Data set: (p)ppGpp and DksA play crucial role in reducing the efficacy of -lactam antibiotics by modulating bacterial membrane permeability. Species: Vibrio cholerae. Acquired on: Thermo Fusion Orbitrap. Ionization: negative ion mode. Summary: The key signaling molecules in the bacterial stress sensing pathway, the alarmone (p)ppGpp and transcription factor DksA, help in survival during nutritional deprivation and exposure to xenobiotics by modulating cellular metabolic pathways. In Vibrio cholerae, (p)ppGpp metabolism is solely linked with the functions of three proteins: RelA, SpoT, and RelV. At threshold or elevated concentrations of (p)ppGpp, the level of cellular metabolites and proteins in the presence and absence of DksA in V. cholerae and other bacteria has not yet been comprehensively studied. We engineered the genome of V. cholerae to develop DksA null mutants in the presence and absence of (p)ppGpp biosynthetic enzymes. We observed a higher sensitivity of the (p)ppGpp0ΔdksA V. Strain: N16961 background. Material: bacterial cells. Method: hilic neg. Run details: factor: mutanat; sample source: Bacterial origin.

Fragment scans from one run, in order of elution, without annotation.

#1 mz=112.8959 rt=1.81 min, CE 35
68.9952 = 100.0
75.0852 = 37.8
99.0019 = 43.3
108.1214 = 39.9

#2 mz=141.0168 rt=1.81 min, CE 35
55.6855 = 3.2
59.0135 = 100.0
63.6717 = 3.3
70.9457 = 4.5
89.3828 = 3.3
124.0020 = 3.2
132.7264 = 3.4

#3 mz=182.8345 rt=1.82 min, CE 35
51.3354 = 9.2
53.3516 = 9.2
55.8223 = 10.2
68.8832 = 9.2
101.7300 = 9.2
108.9015 = 100.0
123.5378 = 8.9
123.7886 = 9.0
128.4675 = 8.8
154.6095 = 9.5

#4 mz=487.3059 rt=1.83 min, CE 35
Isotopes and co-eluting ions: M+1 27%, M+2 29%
152.9042 = 8.1
219.8081 = 5.5
300.7637 = 6.1
405.0596 = 5.9
435.4648 = 6.1
487.3048 = 100.0

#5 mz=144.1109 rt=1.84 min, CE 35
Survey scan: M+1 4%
74.9929 = 67.5
117.9911 = 61.7
124.8563 = 57.0
129.0551 = 60.1
129.9104 = 68.4
136.8343 = 60.9
144.1107 = 100.0

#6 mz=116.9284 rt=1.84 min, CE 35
59.0134 = 57.2
77.0807 = 22.0
99.9254 = 100.0
113.0990 = 20.9
116.9280 = 98.7

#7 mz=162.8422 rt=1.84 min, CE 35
81.0249 = 100.0
98.9479 = 81.5
100.8513 = 86.0

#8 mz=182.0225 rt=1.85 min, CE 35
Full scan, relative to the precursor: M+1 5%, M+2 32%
60.5926 = 13.9
65.5196 = 13.6
80.1647 = 14.1
108.0451 = 13.4
108.9016 = 100.0
115.7930 = 13.6
129.6225 = 13.4
154.2228 = 13.2
161.0548 = 13.4
165.7707 = 16.3

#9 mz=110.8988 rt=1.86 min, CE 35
52.9321 = 17.5
97.9966 = 18.9
110.8986 = 100.0

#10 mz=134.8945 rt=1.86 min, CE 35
59.0135 = 5.5
99.9254 = 41.9
134.8942 = 100.0

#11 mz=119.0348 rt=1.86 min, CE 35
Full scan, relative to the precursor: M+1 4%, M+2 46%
59.0135 = 100.0

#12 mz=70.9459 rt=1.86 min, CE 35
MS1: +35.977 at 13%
52.7028 = 87.5
52.7142 = 100.0
56.8677 = 91.4

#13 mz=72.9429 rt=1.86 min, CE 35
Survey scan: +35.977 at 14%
53.6931 = 99.0
53.7696 = 97.1
54.0877 = 100.0
63.5870 = 94.9
69.2922 = 98.9

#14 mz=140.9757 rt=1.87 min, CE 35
59.0135 = 100.0
70.9457 = 12.8
84.9216 = 4.2
88.0913 = 4.6
95.8685 = 4.3
109.0854 = 4.2

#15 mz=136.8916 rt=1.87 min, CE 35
93.0342 = 63.6
93.0455 = 67.3
99.9254 = 24.1
136.8913 = 100.0

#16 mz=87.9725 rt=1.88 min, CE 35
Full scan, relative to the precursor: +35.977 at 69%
53.3589 = 100.0
60.9363 = 99.0

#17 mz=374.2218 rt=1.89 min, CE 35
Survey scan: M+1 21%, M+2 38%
59.0134 = 100.0
77.9102 = 78.4
81.9184 = 76.4
183.8900 = 66.8
202.7610 = 63.9
316.2621 = 82.5

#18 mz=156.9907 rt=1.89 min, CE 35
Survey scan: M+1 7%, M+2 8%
59.0135 = 100.0

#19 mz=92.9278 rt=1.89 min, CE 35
51.1645 = 100.0
53.3805 = 96.5
58.3567 = 81.9
62.0202 = 88.4
62.2796 = 96.0

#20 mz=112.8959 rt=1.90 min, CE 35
61.4672 = 22.9
67.5066 = 23.0
68.9953 = 100.0
72.5228 = 28.2
106.4533 = 23.4

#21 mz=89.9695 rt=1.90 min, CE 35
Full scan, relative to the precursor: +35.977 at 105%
55.7130 = 86.0
62.9172 = 90.3
63.5416 = 85.2
63.7810 = 87.1
64.4535 = 97.0
68.9582 = 76.6
70.0062 = 93.8
75.1414 = 100.0
75.7913 = 83.2

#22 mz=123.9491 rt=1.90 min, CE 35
66.9934 = 94.1
84.1135 = 90.4
98.0242 = 99.0
98.9172 = 100.0

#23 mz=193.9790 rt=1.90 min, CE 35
65.6842 = 10.1
69.3520 = 7.5
70.9457 = 100.0
72.5957 = 7.1
86.3466 = 7.9
87.9721 = 21.5
90.0791 = 6.9
142.3026 = 7.1
157.5144 = 9.4
173.5545 = 19.5

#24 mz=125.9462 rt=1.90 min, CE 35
68.9953 = 100.0
73.0398 = 63.1
81.0733 = 75.6
97.6326 = 63.7
100.2703 = 72.6

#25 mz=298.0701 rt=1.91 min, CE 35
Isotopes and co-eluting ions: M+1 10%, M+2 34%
52.0324 = 78.3
82.9446 = 80.9
91.9250 = 78.6
106.9153 = 82.0
149.9976 = 100.0
169.1177 = 85.6
183.0113 = 86.0
217.9625 = 79.9

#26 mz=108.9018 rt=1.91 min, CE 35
56.6380 = 20.1
60.7321 = 17.2
66.0793 = 21.3
70.2588 = 18.4
72.7655 = 17.7
75.6749 = 17.0
77.4121 = 19.7
82.6176 = 17.0
85.4035 = 19.6
108.9014 = 100.0

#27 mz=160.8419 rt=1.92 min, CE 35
50.9144 = 15.1
59.0134 = 17.4
71.0133 = 46.9
94.0325 = 13.4
99.0082 = 46.5
117.8626 = 11.8
160.8417 = 100.0

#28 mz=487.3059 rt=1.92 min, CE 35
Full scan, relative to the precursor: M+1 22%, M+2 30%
58.0016 = 5.8
69.9629 = 6.3
138.8844 = 5.8
140.9754 = 9.5
141.9519 = 5.6
186.0350 = 5.7
206.1955 = 6.5
292.2581 = 5.7
461.0165 = 6.5
487.3049 = 100.0

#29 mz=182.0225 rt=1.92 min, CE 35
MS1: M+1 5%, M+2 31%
53.4157 = 17.9
77.3069 = 19.3
93.3112 = 17.3
107.4925 = 22.3
108.9015 = 100.0
127.3296 = 18.9
147.7696 = 16.8
165.9307 = 19.1
178.5974 = 19.0
179.0828 = 17.1

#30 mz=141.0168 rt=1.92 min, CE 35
59.0135 = 100.0
60.0725 = 3.8
64.0253 = 3.9
70.9455 = 14.3
123.0610 = 4.5
